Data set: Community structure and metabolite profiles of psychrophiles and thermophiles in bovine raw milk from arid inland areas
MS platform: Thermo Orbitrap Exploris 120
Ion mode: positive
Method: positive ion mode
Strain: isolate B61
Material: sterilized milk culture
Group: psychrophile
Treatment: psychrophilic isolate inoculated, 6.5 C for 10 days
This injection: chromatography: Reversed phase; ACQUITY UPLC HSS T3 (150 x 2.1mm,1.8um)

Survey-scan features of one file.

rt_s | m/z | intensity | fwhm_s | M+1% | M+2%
403 | 730.5378 | 9.5e4 | 2 | - | -
403 | 707.3931 | 9.0e4 | 2 | - | -
403 | 543.1003 | 3.1e5 | 10 | 44 | -
403 | 729.5715 | 2.3e5 | 12 | - | -
403 | 487.3613 | 1.3e5 | 10 | - | -
403 | 145.9857 | 1.2e5 | 15 | - | -
403 | 411.0944 | 9.9e4 | 2 | - | -
403 | 878.7006 | 7.9e4 | 8 | - | -
403 | 297.0829 | 3.3e5 | 3 | - | -
403 | 172.9566 | 2.1e5 | 20 | - | -
403 | 745.5570 | 1.3e5 | 25 | - | -
403 | 524.1171 | 1.2e5 | 9 | - | -
403 | 749.6215 | 1.2e5 | 5 | - | -
403 | 308.2954 | 9.5e4 | 1 | - | -
403 | 110.5185 | 8.8e4 | 3 | - | -
404 | 612.4844 | 4.0e5 | 2 | - | -
404 | 371.1018 | 3.6e5 | 4 | 34 | -
404 | 320.2568 | 2.4e5 | 6 | - | -
404 | 529.3167 | 1.5e5 | 2 | - | -
404 | 848.2094 | 1.5e5 | 4 | - | -
404 | 287.1494 | 1.5e5 | 2 | - | -
404 | 404.2648 | 1.4e5 | 2 | - | -
404 | 249.1011 | 1.0e5 | 1 | - | -
404 | 598.1682 | 9.4e4 | 12 | - | -
404 | 718.4483 | 9.2e4 | 2 | - | -
404 | 223.0641 | 2.5e5 | 3 | - | -
404 | 129.0185 | 2.4e5 | 3 | - | -
404 | 389.1124 | 2.3e5 | 3 | - | -
404 | 313.2741 | 1.8e5 | 24 | - | -
404 | 848.4103 | 1.6e5 | 3 | - | -
404 | 600.5073 | 1.5e5 | 24 | - | -
404 | 363.1963 | 1.5e5 | 6 | - | -
404 | 862.8220 | 1.5e5 | 4 | - | -
404 | 434.3082 | 1.1e5 | 1 | - | -
404 | 658.5107 | 1.0e5 | 5 | - | -
404 | 298.2746 | 3.8e5 | 6 | - | -
404 | 432.3560 | 2.3e5 | 14 | - | -
404 | 279.2322 | 1.8e5 | 12 | - | -
404 | 852.2077 | 1.5e5 | 8 | - | -
404 | 480.5146 | 1.2e5 | 10 | - | -
